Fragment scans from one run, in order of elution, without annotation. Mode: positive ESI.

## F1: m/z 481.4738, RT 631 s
strong (>30%): 226.216 282.279
medium (5-30%): 225.233 227.218 243.242 281.297 283.281 299.305
weak (<5%): 254.247 481.473

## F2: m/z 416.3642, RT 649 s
strong (>30%): 151.074
medium (5-30%): 150.066 152.079 177.090 191.105 416.365

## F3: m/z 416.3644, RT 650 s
strong (>30%): 151.074
medium (5-30%): 150.066 152.080 177.091 191.106 416.365
weak (<5%): 123.079

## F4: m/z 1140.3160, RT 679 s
strong (>30%): 309.279 1140.314
medium (5-30%): 265.249 310.281
weak (<5%): 1136.817 1137.325 1137.838 1138.308 1138.801

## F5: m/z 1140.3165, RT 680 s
strong (>30%): 309.279 1140.319
medium (5-30%): 265.251 310.283
weak (<5%): 283.264 1136.327 1137.312 1137.817 1138.349

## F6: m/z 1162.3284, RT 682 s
strong (>30%): 309.278 1162.330
medium (5-30%): 310.280
weak (<5%): 1159.858

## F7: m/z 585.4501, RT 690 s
strong (>30%): 585.447
medium (5-30%): 529.388

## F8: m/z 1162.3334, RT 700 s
strong (>30%): 309.278 1162.332
medium (5-30%): 310.280
weak (<5%): 1159.871

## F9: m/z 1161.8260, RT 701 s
strong (>30%): 309.278 1161.832
medium (5-30%): 265.248 310.280 1159.351

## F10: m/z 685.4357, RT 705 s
strong (>30%): 685.437

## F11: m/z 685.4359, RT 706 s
strong (>30%): 685.436

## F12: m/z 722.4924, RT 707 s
strong (>30%): 495.266 551.329 607.391 663.454 685.436
medium (5-30%): 439.203 496.269 552.333 608.395 664.458 686.439

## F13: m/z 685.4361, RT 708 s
strong (>30%): 685.436

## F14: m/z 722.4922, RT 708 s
strong (>30%): 495.265 551.329 607.392 685.436
medium (5-30%): 439.203 496.268 552.332 608.394 663.454 664.458 686.440

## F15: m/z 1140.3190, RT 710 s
strong (>30%): 1140.315
medium (5-30%): 309.277 310.282
weak (<5%): 1137.339

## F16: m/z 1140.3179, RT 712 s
strong (>30%): 1140.317
medium (5-30%): 309.278 310.281
weak (<5%): 265.247 283.264 1137.330

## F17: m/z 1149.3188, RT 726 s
strong (>30%): 1149.321
medium (5-30%): 283.267 309.275
weak (<5%): 265.251 310.279 1147.793

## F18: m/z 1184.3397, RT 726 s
strong (>30%): 1184.347
medium (5-30%): 309.277 310.283
weak (<5%): 265.251 577.521

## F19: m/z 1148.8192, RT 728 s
strong (>30%): 309.279 1148.818
medium (5-30%): 283.261 310.279

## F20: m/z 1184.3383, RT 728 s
strong (>30%): 1184.344
medium (5-30%): 309.277 310.277
weak (<5%): 1182.358

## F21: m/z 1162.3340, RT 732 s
strong (>30%): 1162.332
medium (5-30%): 309.279
weak (<5%): 310.280 1159.344 1159.855

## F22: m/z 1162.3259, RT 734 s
strong (>30%): 1162.329
medium (5-30%): 309.278
weak (<5%): 310.282 1159.850

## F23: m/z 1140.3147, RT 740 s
strong (>30%): 1140.319
medium (5-30%): 309.277
weak (<5%): 265.248 310.281 1136.810 1137.329 1137.849 1138.339

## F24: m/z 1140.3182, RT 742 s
strong (>30%): 1140.318
medium (5-30%): 309.278
weak (<5%): 265.253 310.286 1136.316 1137.326 1137.842 1138.336

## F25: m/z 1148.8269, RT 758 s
strong (>30%): 1148.823
medium (5-30%): 283.260 309.280

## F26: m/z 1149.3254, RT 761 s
strong (>30%): 1149.324
medium (5-30%): 309.279
weak (<5%): 525.377

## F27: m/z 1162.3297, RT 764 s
strong (>30%): 1162.333
medium (5-30%): 309.276
weak (<5%): 310.284 311.287 1159.848

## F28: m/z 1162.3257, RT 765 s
strong (>30%): 1162.332
medium (5-30%): 309.279
weak (<5%): 310.279 1159.357 1159.829 1160.356

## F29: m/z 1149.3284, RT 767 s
strong (>30%): 1149.325
medium (5-30%): 283.262 309.279

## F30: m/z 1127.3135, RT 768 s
strong (>30%): 1127.306
medium (5-30%): 283.263 309.277

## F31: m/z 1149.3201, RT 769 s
strong (>30%): 1149.321
medium (5-30%): 309.281
weak (<5%): 283.262

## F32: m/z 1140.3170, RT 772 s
strong (>30%): 1140.316
medium (5-30%): 309.277
weak (<5%): 149.128 265.254 310.283 311.291 1136.822 1137.340 1137.832 1138.344

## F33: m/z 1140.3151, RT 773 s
strong (>30%): 1140.317
medium (5-30%): 309.277
weak (<5%): 265.252 310.282 1137.323 1137.839

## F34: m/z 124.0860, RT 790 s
strong (>30%): 124.086
medium (5-30%): 83.060 107.061 122.095

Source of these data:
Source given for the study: food metagenome
MS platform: maXis
Material: food and beverage
Extract: ethanol
Method: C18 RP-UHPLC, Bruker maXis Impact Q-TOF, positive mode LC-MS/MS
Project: Global Foodomics dataset 3500
Accession: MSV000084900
